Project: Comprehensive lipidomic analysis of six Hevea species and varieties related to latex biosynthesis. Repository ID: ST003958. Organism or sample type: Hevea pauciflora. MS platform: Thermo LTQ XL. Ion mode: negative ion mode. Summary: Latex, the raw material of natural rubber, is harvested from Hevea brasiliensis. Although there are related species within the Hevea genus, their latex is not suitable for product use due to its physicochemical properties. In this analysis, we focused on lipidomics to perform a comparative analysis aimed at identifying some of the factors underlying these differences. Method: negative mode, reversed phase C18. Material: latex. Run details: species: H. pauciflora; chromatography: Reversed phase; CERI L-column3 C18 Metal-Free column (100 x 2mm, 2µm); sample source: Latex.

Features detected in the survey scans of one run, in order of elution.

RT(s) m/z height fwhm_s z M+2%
869 652.4 1.3e4 12 1 -
869 642.1 2.8e3 74 - -
873 619.4 5.8e3 18 - -
877 1106.1 2.8e3 61 - -
877 485.3 5.1e3 40 - -
883 1122.3 3.1e3 59 - -
889 729.2 2.3e3 26 - -
893 621.4 4.1e4 17 1 -
893 961.6 2.8e4 15 1 -
893 611.4 2.6e4 15 1 -
893 915.6 1.7e4 15 1 -
893 978.6 1.3e4 12 - -
893 951.6 1.2e4 15 1 -
893 613.4 8.0e3 14 - -
893 485.3 3.6e3 15 - -
893 1146.0 2.8e3 25 - -
905 714.2 1.1e4 37 - -
908 233.1 6.4e3 10 - -
910 880.4 2.3e3 22 - -
913 805.2 2.9e3 15 - -
917 1122.3 2.6e3 104 - -
918 485.3 5.7e3 36 - -
918 1146.0 2.4e3 56 - -
921 502.1 4.2e3 105 - -
921 517.1 2.9e3 32 - -
923 738.5 1.2e4 12 1 -
929 790.2 3.4e3 97 - -
929 211.0 1.8e3 26 - -
931 637.1 4.0e3 28 - -
944 593.2 9.3e3 83 - -
945 715.2 3.4e3 82 - -
951 249.1 1.6e4 136 - -
951 502.1 4.7e3 68 - -
953 503.1 3.0e3 9 - -
954 517.1 2.8e3 9 - -
955 425.1 4.6e3 32 - -
958 1129.3 7.7e3 750 - -
961 805.2 3.6e3 47 - -
961 742.5 3.4e3 9 - -
963 501.1 1.2e4 137 - -
963 593.2 1.2e4 53 - -
966 249.1 1.7e4 91 - -
969 685.2 3.8e3 43 - -
971 369.3 4.9e3 11 - -
971 642.1 4.3e3 115 - -
971 250.2 3.3e3 42 - -
971 517.2 2.6e3 15 - -
973 894.6 3.0e3 11 - -
978 740.5 1.7e4 13 1 -
981 791.5 1.5e4 26 1 -
981 714.2 1.0e4 157 - -
985 758.5 1.3e4 16 1 -
985 712.5 7.7e3 12 1 -
985 775.5 5.7e3 16 - -
985 748.5 5.3e3 16 - -
990 1136.7 7.3e3 13 - -
994 1119.7 7.4e3 14 1 -
994 1262.6 2.0e3 15 - -
998 543.0 4.8e3 20 - -
1001 833.5 5.2e3 10 - -
1001 729.2 3.3e3 7 - -
1001 985.6 3.2e3 15 - -
1003 784.6 4.8e3 11 - -
1005 233.2 7.1e3 119 - -
1006 517.1 2.7e3 19 - -
1009 543.1 5.6e3 53 - -
1009 207.1 1.5e3 37 - -
1012 695.5 1.3e4 21 1 -
1012 1189.8 5.4e3 32 1 -
1012 517.1 2.8e3 14 - -
1020 383.4 1.9e4 14 1 -
1020 250.2 2.4e3 46 - -
1023 594.2 4.1e3 90 - -
1026 585.3 1.8e4 15 1 -
1029 1173.8 5.4e3 11 - -
1029 715.2 2.7e3 30 - -
1032 793.5 2.0e4 20 1 -
1032 767.5 9.6e3 22 1 -
1032 742.5 4.6e3 17 - -
1034 1262.7 2.1e3 26 - -
1042 1254.8 2.5e4 16 1 -
1042 915.6 1.8e4 16 1 -
1042 1227.7 1.7e4 16 1 -
1042 961.6 1.7e4 16 1 -
1042 1191.8 9.3e3 19 - -
1050 789.2 1.1e4 91 - -
1056 987.6 5.6e3 10 1 -
1060 671.5 7.4e3 23 - -
1060 397.4 4.2e3 12 - -
1060 1262.7 2.5e3 28 - -
1064 1122.3 3.0e3 134 - -
1068 786.6 5.6e4 18 1 17
1068 776.5 3.3e4 18 1 27
1068 803.6 3.3e4 18 1 -
1068 740.6 3.3e4 18 - -
1068 854.6 1.2e4 18 1 -
1068 637.1 4.3e3 169 - -
1068 250.1 2.2e3 20 - -
1072 697.5 1.6e4 25 1 -
1072 543.0 5.2e3 18 - -
1077 769.5 4.9e3 20 - -
1077 765.5 3.2e3 30 - -
1085 203.4 1.3e3 18 - -
1085 715.2 2.3e3 46 - -
1090 697.5 6.4e3 26 - -
1095 543.1 5.6e3 158 - -
1095 1146.0 2.8e3 56 - -
1098 1106.1 3.3e3 170 - -
1099 1262.7 2.1e3 41 - -
1106 795.6 1.7e4 19 1 -
1106 863.5 3.1e3 17 - -
1111 1173.8 2.0e4 18 1 -
1119 673.5 4.3e3 33 - -
1123 1175.8 1.7e5 20 1 -
1123 1221.8 1.4e5 20 1 -
1123 1238.8 5.6e4 16 1 -
1123 1211.8 5.3e4 16 1 -
1123 989.6 1.2e4 20 - -
1127 249.1 1.5e4 71 - -
1127 233.2 7.3e3 137 - -
1127 642.1 3.3e3 92 - -
1127 1146.0 2.7e3 43 - -
1139 699.5 2.1e4 33 1 -
1147 814.6 1.4e4 21 1 -
1147 831.6 8.2e3 12 - -
1147 804.6 6.5e3 21 - -
1156 502.1 4.5e3 211 - -
1162 1262.7 2.0e3 25 - -
1164 789.2 1.7e4 95 - -
1164 501.1 1.3e4 653 - -
1164 485.3 4.0e3 50 - -
1173 1190.6 1.8e3 15 - -
1180 991.7 1.1e4 15 1 -
1190 701.5 1.1e4 37 1 -
1190 295.1 3.1e3 39 - -
1193 827.6 1.0e4 15 1 -
1197 860.6 2.1e4 17 1 -
1197 814.6 1.1e4 17 1 -
1197 850.6 1.1e4 19 1 -
1197 877.6 9.8e3 15 - -
1197 928.6 5.3e3 15 - -
1197 880.4 2.2e3 44 - -
1201 425.1 4.5e3 176 - -
1205 1146.0 2.4e3 34 - -
1207 681.5 2.7e3 26 - -
1223 842.6 8.4e3 20 1 -
1223 832.6 5.5e3 19 - -
1223 485.3 5.1e3 61 - -
1223 859.6 4.0e3 20 - -
1227 1106.1 3.1e3 149 - -
1234 874.7 1.3e4 15 1 -
1234 864.6 7.0e3 28 1 -
1234 891.7 6.0e3 15 - -
1234 828.7 4.9e3 15 - -
1234 502.1 4.6e3 124 - -
1242 233.2 6.1e3 116 - -
1242 701.5 3.3e3 20 - -
1242 681.6 1.9e3 23 - -
1248 829.6 6.6e3 12 - -
1248 695.5 3.7e3 12 - -
1250 685.2 4.8e3 103 - -
1254 425.1 4.7e3 44 - -
1259 856.6 4.7e3 12 - -
1259 1122.3 2.9e3 80 - -
1259 1146.0 2.9e3 65 - -
1262 688.6 1.1e4 17 - -
1262 715.6 1.0e4 13 - -
1262 652.6 8.4e3 17 - -
1262 698.6 6.2e3 13 - -
1267 878.6 3.6e4 20 1 21
1267 905.7 2.5e4 20 1 18
1267 842.7 2.2e4 20 1 -
1267 956.7 1.3e4 20 1 -
1271 888.7 5.7e4 20 1 15
1271 881.6 7.6e3 12 - -
1279 729.2 2.3e3 30 - -
1283 737.6 5.3e3 17 - -
1286 517.1 3.3e3 191 - -
1292 870.7 2.9e4 19 1 17
1292 860.6 1.7e4 19 1 -
1292 887.7 1.6e4 19 - -
1292 824.6 7.9e3 19 - -
1292 938.6 6.2e3 22 - -
1296 690.6 1.9e4 12 - -
1296 700.6 1.3e4 16 1 -
1301 902.7 1.5e4 16 - -
1301 702.6 9.9e3 12 - -
1301 729.6 8.3e3 12 - -
1301 892.7 7.6e3 12 - -
1301 923.7 7.5e3 46 - -
1301 919.7 7.0e3 16 - -
1301 939.7 6.3e3 38 - -
1313 593.2 1.4e4 645 - -
1317 637.1 4.9e3 191 - -
1320 874.7 3.9e3 17 - -
1324 715.2 3.6e3 178 - -
1326 922.7 9.8e3 14 - -
1330 668.6 2.4e4 14 1 -
1330 704.6 2.1e4 14 1 -
1330 714.6 2.0e4 14 1 -
